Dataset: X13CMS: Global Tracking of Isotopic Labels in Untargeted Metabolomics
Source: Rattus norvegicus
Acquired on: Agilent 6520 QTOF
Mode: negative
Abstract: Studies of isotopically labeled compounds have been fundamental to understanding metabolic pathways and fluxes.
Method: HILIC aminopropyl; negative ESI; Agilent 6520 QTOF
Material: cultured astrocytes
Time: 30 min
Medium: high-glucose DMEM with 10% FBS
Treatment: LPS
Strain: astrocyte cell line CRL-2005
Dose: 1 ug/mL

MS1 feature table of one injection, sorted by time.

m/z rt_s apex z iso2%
365.134 122 2.4e3 - -
334.139 122 2.4e3 - -
43.019 122 2.4e3 - -
338.240 123 8.6e3 - -
462.294 123 5.3e3 - -
157.001 123 4.9e3 - -
401.235 123 4.6e3 - -
289.118 123 4.3e3 - -
285.174 123 4.1e3 - -
116.070 123 4.0e3 - -
562.952 123 3.5e3 - -
513.323 124 9.7e3 - -
374.214 124 3.6e3 - -
314.130 124 2.7e3 - -
396.262 124 2.5e3 - -
253.073 124 2.4e3 - -
526.287 125 9.9e3 1 -
487.300 125 9.4e3 1 -
196.993 125 2.6e3 - -
237.131 125 2.5e3 - -
180.057 125 2.4e3 - -
524.272 126 1.0e4 1 -
156.001 126 6.4e3 - -
183.016 126 2.9e3 - -
453.295 126 2.4e3 - -
313.127 127 1.1e4 - -
147.031 127 5.4e3 - -
502.285 127 4.3e3 - -
451.151 127 3.9e3 - -
299.126 127 3.4e3 - -
653.299 127 2.7e3 - -
483.292 127 2.4e3 - -
502.146 127 2.4e3 - -
177.042 128 9.8e3 - -
125.031 128 3.6e3 - -
192.069 128 3.1e3 - -
184.073 128 3.0e3 - -
120.018 128 2.9e3 - -
463.296 128 2.5e3 - -
436.277 128 8.9e3 - -
275.105 128 5.7e3 - -
439.270 128 4.2e3 - -
253.018 128 4.1e3 - -
352.218 128 3.8e3 - -
286.094 128 2.7e3 - -
247.112 128 2.5e3 - -
223.053 128 2.5e3 - -
272.087 128 2.3e3 - -
173.956 129 9.1e3 - -
174.954 129 8.7e3 - -
365.237 129 5.6e3 - -
291.100 129 4.1e3 - -
136.936 129 2.3e3 - -
466.297 129 2.2e3 - -
141.014 130 3.3e3 - -
265.130 130 3.2e3 - -
235.116 131 5.9e3 - -
220.062 131 3.4e3 - -
114.054 131 3.2e3 - -
76.040 131 2.8e3 - -
299.120 131 2.6e3 - -
232.922 131 2.5e3 - -
151.039 132 1.1e4 - -
144.989 132 6.5e3 - -
194.059 132 3.5e3 - -
181.060 132 3.4e3 - -
335.221 132 3.3e3 - -
263.106 132 2.3e3 - -
150.021 133 7.9e3 - -
171.131 133 4.5e3 - -
198.076 133 2.5e3 - -
277.118 134 4.2e3 - -
465.297 134 3.8e3 - -
195.041 134 2.9e3 - -
353.141 134 2.8e3 - -
245.094 134 2.7e3 - -
223.058 134 2.3e3 - -
452.280 135 9.3e3 1 -
353.207 135 3.8e3 - -
78.035 135 3.2e3 - -
276.094 135 3.2e3 - -
464.298 135 2.4e3 - -
193.102 136 9.3e3 - -
263.052 136 2.8e3 - -
205.054 137 2.6e3 - -
68.996 138 9.1e3 - -
217.032 138 3.2e3 - -
365.131 138 2.4e3 - -
200.056 139 4.6e3 - -
246.075 140 4.3e3 - -
286.096 140 2.8e3 - -
762.522 140 2.8e3 1 -
459.201 140 2.7e3 - -
351.096 140 2.6e3 - -
367.225 140 2.6e3 - -
225.075 141 3.1e3 - -
235.174 141 2.8e3 - -
204.121 142 3.7e3 - -
817.540 142 2.3e3 - -
421.223 142 8.8e3 1 -
628.326 142 3.8e3 1 -
211.131 143 7.2e3 - -
377.291 143 3.2e3 - -
568.349 144 6.4e3 - -
566.340 144 4.9e3 - -
226.176 144 2.7e3 - -
341.275 144 2.5e3 - -
410.232 144 2.5e3 - -
462.960 145 6.0e3 - -
433.139 145 5.3e3 1 -
791.409 145 4.8e3 - -
211.063 145 4.8e3 - -
720.411 145 4.0e3 - -
333.112 145 2.9e3 - -
989.640 145 2.9e3 1 -
102.053 145 2.6e3 - -
578.308 145 2.6e3 - -
180.056 145 2.4e3 - -
219.029 145 2.4e3 - -
356.095 146 9.5e3 - -
381.229 146 8.1e3 1 -
357.141 146 4.7e3 - -
425.252 146 4.0e3 - -
552.306 146 2.6e3 - -
469.284 146 2.2e3 - -
343.135 147 6.1e3 - -
119.066 147 4.9e3 - -
748.514 147 4.5e3 - -
194.055 147 4.2e3 - -
411.234 147 2.4e3 - -
418.969 147 2.2e3 - -
377.233 148 5.5e3 - -
338.227 148 3.1e3 - -
373.115 148 2.8e3 - -
401.234 148 2.3e3 - -
746.502 149 4.3e3 - -
223.057 149 2.4e3 - -
88.040 149 2.4e3 - -
367.218 150 4.6e3 - -
277.116 150 4.0e3 - -
225.073 150 3.5e3 - -
389.160 150 2.6e3 - -
147.034 150 2.6e3 - -
82.030 150 2.6e3 - -
301.104 150 2.3e3 - -
356.045 151 5.4e3 - -
394.973 151 4.9e3 - -
171.135 151 3.9e3 - -
151.043 151 3.5e3 - -
542.309 151 3.4e3 - -
276.094 151 2.8e3 - -
288.076 151 2.6e3 - -
241.080 153 1.1e4 1 -
323.190 153 4.8e3 - -
745.504 153 3.9e3 - -
450.259 153 3.3e3 - -
485.276 153 3.2e3 - -
283.091 153 3.1e3 - -
180.059 153 2.5e3 - -
412.963 154 2.8e3 - -
351.094 155 2.5e3 - -
101.058 156 8.6e3 - -
363.216 156 5.2e3 - -
475.233 156 3.5e3 - -
529.297 156 2.7e3 - -
444.308 156 2.3e3 - -
397.222 157 8.0e3 - -
441.249 157 4.3e3 1 -
144.044 157 3.8e3 - -
344.980 158 3.5e3 - -
137.081 158 3.3e3 - -
519.258 158 2.8e3 - -
263.090 158 5.1e3 - -
431.208 158 4.4e3 1 -
147.030 158 3.0e3 - -
217.033 158 2.4e3 - -
277.060 159 4.7e3 - -
282.107 159 4.3e3 - -
335.182 159 3.8e3 - -
261.076 159 3.7e3 - -
251.104 159 2.9e3 - -
387.180 159 2.5e3 - -
342.195 159 2.3e3 - -
349.201 160 5.7e3 1 -
304.079 160 3.1e3 - -
283.099 160 2.3e3 - -
103.015 161 8.6e3 - -
221.053 161 6.3e3 - -
287.088 161 6.1e3 - -
277.062 161 4.3e3 - -
200.164 161 2.7e3 - -
249.038 161 2.4e3 - -
239.060 161 2.3e3 - -
459.199 162 7.3e3 1 -
231.079 162 5.7e3 - -
804.560 162 4.3e3 1 44
274.060 162 3.1e3 - -
777.522 162 2.9e3 1 -
301.234 162 2.6e3 - -
802.549 163 4.3e3 1 -
